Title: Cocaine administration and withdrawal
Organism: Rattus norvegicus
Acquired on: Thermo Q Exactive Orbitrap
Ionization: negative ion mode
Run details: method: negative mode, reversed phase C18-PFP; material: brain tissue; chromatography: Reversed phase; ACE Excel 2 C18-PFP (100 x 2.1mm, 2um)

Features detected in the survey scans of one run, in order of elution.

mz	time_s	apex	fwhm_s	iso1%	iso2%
858.2	157	2.7e4	2	40	-
829.1	157	1.1e4	3	38	-
500.4	157	7.9e3	3	43	-
869.2	157	6.2e3	2	-	-
534.2	157	5.7e3	5	-	-
974.1	157	5.3e3	7	-	-
454.0	157	5.2e3	5	-	-
751.6	158	1.3e4	3	-	-
271.2	158	1.1e4	3	25	-
214.1	158	6.5e3	3	-	-
610.3	158	5.8e3	2	-	-
411.3	158	9.8e3	3	22	-
813.9	158	8.5e3	3	40	-
879.0	158	7.8e3	2	31	-
804.1	158	5.0e3	4	-	-
429.0	158	5.0e3	1	-	-
275.1	159	3.2e4	2	15	-
755.2	159	3.2e4	3	20	-
750.8	159	1.7e4	7	-	-
194.2	159	1.5e4	2	15	-
288.2	159	1.1e4	2	-	-
338.3	159	5.3e3	10	-	-
330.3	159	5.1e3	7	-	-
803.4	159	5.2e3	8	-	-
887.2	160	1.9e4	4	-	-
886.4	160	1.1e4	3	-	-
909.3	160	7.2e3	3	-	-
123.0	160	7.1e3	2	-	-
944.1	160	5.6e3	4	-	-
945.2	160	5.4e3	2	-	-
444.0	160	1.1e4	3	37	-
897.5	160	6.9e3	2	-	-
852.0	160	6.1e3	2	-	-
334.2	160	6.0e3	7	-	-
916.3	160	5.0e3	5	-	-
570.6	161	1.3e4	2	-	-
731.3	161	1.1e4	4	26	-
342.2	161	5.2e3	3	37	-
761.0	161	1.1e4	2	-	-
504.1	161	5.0e3	5	-	-
932.9	162	7.4e3	2	71	-
473.0	162	1.1e4	1	-	-
562.2	162	1.0e4	2	33	-
951.1	162	9.1e3	2	-	-
229.1	162	8.3e3	2	-	-
917.2	162	6.9e3	4	-	-
874.9	162	5.2e3	2	60	-
271.2	163	9.1e3	2	-	-
286.2	163	6.4e3	2	-	-
842.4	163	5.7e3	3	-	-
916.6	163	1.9e4	2	-	-
471.3	163	1.0e4	3	47	-
571.3	163	5.2e3	2	53	-
222.7	164	1.2e4	2	-	-
952.2	164	7.1e3	3	57	-
522.2	164	6.9e3	3	-	-
670.7	164	5.1e3	1	-	-
859.3	164	7.5e3	2	-	-
996.8	164	7.0e3	3	-	-
440.2	164	6.8e3	3	-	-
997.5	164	6.7e3	4	-	-
538.2	164	5.6e3	2	50	-
868.4	164	5.3e3	2	-	-
814.9	164	3.1e4	1	40	17
837.1	164	1.5e4	2	73	-
436.2	164	1.4e4	2	-	-
439.3	164	8.6e3	4	-	-
828.6	164	8.1e3	1	-	-
355.2	164	6.2e3	2	-	-
383.2	164	5.2e3	6	-	-
587.9	165	1.4e4	3	26	-
655.3	165	9.2e3	2	-	-
304.1	165	6.2e3	2	29	-
851.0	165	5.1e3	2	-	-
780.6	165	2.8e4	4	-	-
712.2	165	7.5e3	2	67	-
378.1	166	2.0e4	3	-	-
242.2	166	1.9e4	2	25	-
780.4	166	1.6e4	3	66	-
922.2	166	1.1e4	4	-	-
467.2	166	6.5e3	3	-	-
823.1	166	3.0e4	2	47	-
230.2	166	1.8e4	2	12	-
229.1	166	1.8e4	2	-	-
380.2	166	1.4e4	3	23	-
922.9	166	9.8e3	3	36	-
497.9	166	9.1e3	4	41	-
920.9	166	6.1e3	7	-	-
372.2	166	6.1e3	4	-	-
207.1	166	5.1e3	5	-	-
845.3	167	1.2e4	3	79	-
800.1	167	1.0e4	5	-	-
520.2	167	9.1e3	6	35	-
631.3	167	8.0e3	3	40	-
462.1	167	7.3e3	3	-	-
460.1	167	5.8e3	4	-	-
867.2	167	5.2e3	3	-	-
969.2	167	9.1e3	2	-	-
425.2	167	7.4e3	2	37	-
323.3	168	6.0e3	3	-	-
